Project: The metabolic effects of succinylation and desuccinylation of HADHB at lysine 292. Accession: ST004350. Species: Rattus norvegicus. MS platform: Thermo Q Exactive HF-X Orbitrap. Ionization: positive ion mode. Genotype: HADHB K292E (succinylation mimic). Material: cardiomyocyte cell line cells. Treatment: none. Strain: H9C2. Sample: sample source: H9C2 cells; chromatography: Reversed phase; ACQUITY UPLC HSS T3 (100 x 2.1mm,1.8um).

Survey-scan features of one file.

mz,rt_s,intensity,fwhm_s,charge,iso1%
709.380,216,1.6e6,5,3,69
608.387,216,1.5e6,5,-,-
767.906,216,1.2e6,5,-,-
424.825,216,1.1e6,8,-,-
657.784,216,1.0e6,7,-,-
347.013,216,8.5e5,7,-,-
346.812,216,6.9e5,14,-,-
391.285,216,6.4e5,9,-,-
213.112,216,6.3e5,6,-,-
180.655,216,6.2e5,5,-,-
424.624,217,1.2e6,5,-,-
425.024,217,7.4e5,5,-,-
658.211,218,2.4e6,7,-,-
272.132,218,2.2e6,11,-,-
587.981,218,1.3e6,5,-,-
622.830,218,1.0e6,5,-,-
398.979,218,9.5e5,7,-,-
470.266,218,6.6e5,5,-,-
588.318,219,2.9e6,4,-,-
588.149,219,2.4e6,4,3,69
398.727,219,1.3e6,5,-,-
586.803,219,9.6e5,4,-,-
99.532,219,8.5e5,42,-,-
98.061,219,8.5e5,72,-,-
416.286,219,7.8e5,7,-,-
427.900,219,2.9e6,5,3,79
815.827,219,1.3e6,5,-,-
186.136,219,1.0e6,7,-,-
658.501,219,8.5e5,3,-,-
705.579,219,7.9e5,5,-,-
251.047,219,7.2e5,29,-,-
106.065,219,6.5e5,19,-,-
641.346,219,6.4e5,5,-,-
137.530,219,6.0e5,14,-,-
436.174,220,2.3e6,6,-,-
797.823,220,1.4e6,4,-,-
375.213,220,8.2e5,6,-,-
209.116,220,7.7e5,20,-,-
88.113,220,6.1e5,26,-,-
537.974,221,1.7e6,6,3,90
813.220,221,1.6e6,4,-,-
797.627,221,1.5e6,6,-,-
798.025,221,1.3e6,5,-,-
163.086,221,8.1e5,6,-,-
120.026,221,6.5e5,23,-,-
809.029,222,8.6e6,6,1,62
809.830,222,8.4e6,5,-,-
813.020,222,1.6e6,5,-,-
523.300,222,1.4e6,5,3,64
815.623,222,1.1e6,7,-,-
813.418,222,8.9e5,7,-,-
681.860,222,8.4e5,8,-,-
684.390,222,6.8e5,3,-,-
137.060,222,6.8e5,29,-,-
536.298,222,6.7e5,5,-,-
313.162,222,6.3e5,6,-,-
145.122,222,6.0e5,8,-,-
809.820,222,8.3e6,7,-,-
530.283,222,6.5e6,5,3,99
194.117,222,2.8e6,41,-,-
562.327,222,2.0e6,5,2,46
83.064,222,1.6e6,12,-,-
681.737,222,1.3e6,8,-,-
710.078,222,9.2e5,10,-,-
172.133,223,7.9e6,13,1,9
681.488,223,2.5e6,6,-,-
778.697,223,2.4e6,8,-,-
681.611,223,1.8e6,8,-,-
708.375,223,1.6e6,7,-,-
512.346,223,1.4e6,4,-,-
800.425,223,9.4e5,5,-,-
173.117,223,9.2e5,17,-,-
252.102,223,9.1e5,4,-,-
523.962,223,8.5e5,6,-,-
503.196,223,7.4e5,5,-,-
594.322,223,7.2e5,7,-,-
812.225,224,6.9e6,5,-,-
812.027,224,5.8e6,6,-,-
109.102,224,4.6e6,20,-,-
812.427,224,4.1e6,7,-,-
812.625,224,2.8e6,7,-,-
590.485,224,2.2e6,8,3,71
590.315,224,1.9e6,8,3,150
812.823,224,1.6e6,11,-,-
778.553,224,1.5e6,10,-,-
600.573,224,1.1e6,6,-,-
778.978,224,1.1e6,6,-,-
83.067,224,1.1e6,13,-,-
600.071,224,9.0e5,5,-,-
153.055,224,8.8e5,8,-,-
126.033,224,7.0e5,32,-,-
217.180,224,6.8e5,13,-,-
169.977,224,6.1e5,10,-,-
681.364,225,2.4e6,5,-,-
600.325,225,1.6e6,5,-,-
778.837,225,1.4e6,9,-,-
447.688,225,1.1e6,5,-,-
328.011,225,6.4e5,12,-,-
639.824,225,6.3e5,5,-,-
629.348,225,3.7e6,5,2,84
811.830,225,2.9e6,6,-,-
203.139,225,1.7e6,5,-,-
708.577,225,1.5e6,6,-,-
478.185,225,1.0e6,8,-,-
460.313,225,6.8e5,3,-,-
208.991,225,6.3e5,37,-,-
681.232,226,1.5e6,10,-,-
708.780,226,1.2e6,6,-,-
83.055,226,7.7e5,5,-,-
196.017,227,1.4e6,222,-,-
835.093,227,1.4e6,6,-,-
204.105,228,4.9e6,5,-,-
636.604,228,1.1e6,5,-,-
933.346,228,9.1e5,6,-,-
636.854,228,6.4e5,5,-,-
685.198,228,6.2e5,7,-,-
737.416,228,2.5e6,7,3,70
683.237,228,1.4e6,7,-,-
683.364,228,1.4e6,8,-,-
592.987,228,9.0e5,12,-,-
592.817,228,8.6e5,4,-,-
254.993,228,8.0e5,7,-,-
102.533,228,7.8e5,12,-,-
259.202,229,1.2e6,7,-,-
155.993,229,5.9e5,17,-,-
187.046,230,2.0e6,135,-,-
780.554,230,7.7e5,10,-,-
575.288,231,4.8e6,5,1,28
597.266,231,1.7e6,5,-,-
690.623,231,1.1e6,5,3,122
136.940,231,9.4e5,72,-,-
307.510,231,8.1e5,27,-,-
290.143,231,1.2e6,5,-,-
683.115,231,1.1e6,15,-,-
486.236,231,1.0e6,5,-,-
663.067,231,9.7e5,7,-,-
593.157,231,9.3e5,20,-,-
339.093,231,9.0e5,3,-,-
470.109,231,9.0e5,9,-,-
778.545,231,8.9e5,5,-,-
221.115,231,7.0e5,7,-,-
169.977,231,6.0e5,8,-,-
165.091,232,2.6e6,7,-,-
183.102,232,2.3e6,8,-,-
147.031,232,9.0e5,59,-,-
527.964,232,8.3e5,6,3,121
144.081,232,7.3e5,22,-,-
502.131,232,6.1e5,4,-,-
815.830,233,1.8e6,5,-,-
417.818,233,1.3e6,5,-,-
815.627,233,1.1e6,4,-,-
468.091,233,9.4e5,4,-,-
104.031,233,9.2e5,31,-,-
417.388,233,7.3e5,10,-,-
188.128,234,2.1e6,8,-,-
816.030,234,1.3e6,4,-,-
202.144,234,1.3e6,5,-,-
780.695,234,1.2e6,7,-,-
184.133,234,1.0e6,5,-,-
193.084,234,7.5e5,6,-,-
195.101,234,7.0e5,11,-,-
111.081,234,5.6e6,9,-,-
153.091,234,2.9e6,11,-,-
835.305,234,1.7e6,7,-,-
690.894,234,1.0e6,3,-,-
156.138,234,8.0e5,14,-,-
245.139,234,7.0e5,5,-,-
75.058,235,6.3e5,7,-,-
251.186,236,1.7e6,8,-,-
646.831,236,1.6e6,6,2,106
835.368,236,1.3e6,5,-,-
114.017,236,9.8e5,20,-,-
222.112,237,7.4e5,10,-,-
326.105,237,7.0e5,4,-,-
137.530,237,6.3e5,10,-,-
549.966,237,6.1e5,5,-,-
223.132,237,5.9e5,8,-,-
171.102,237,1.9e6,12,-,-
532.143,237,1.6e6,5,-,-
273.168,237,1.5e6,11,-,-
487.119,237,1.1e6,15,-,-
331.109,237,9.0e5,6,-,-
153.993,237,8.8e5,105,-,-
338.341,237,6.9e5,22,-,-
153.011,237,6.1e5,8,-,-
131.086,238,2.6e6,5,-,-
434.196,238,1.5e6,6,-,-
360.201,238,1.1e6,5,-,-
754.618,239,1.6e6,5,-,-
430.301,239,8.7e5,5,-,-
99.532,239,6.6e5,17,-,-
152.071,239,6.2e5,12,-,-
754.491,240,2.3e6,6,-,-
754.745,240,1.3e6,5,-,-
683.239,240,1.1e6,7,-,-
188.164,240,6.6e5,4,-,-
346.186,240,6.5e5,4,-,-
862.139,240,1.6e6,8,-,-
417.676,240,1.1e6,14,-,-
97.040,240,6.0e5,7,-,-
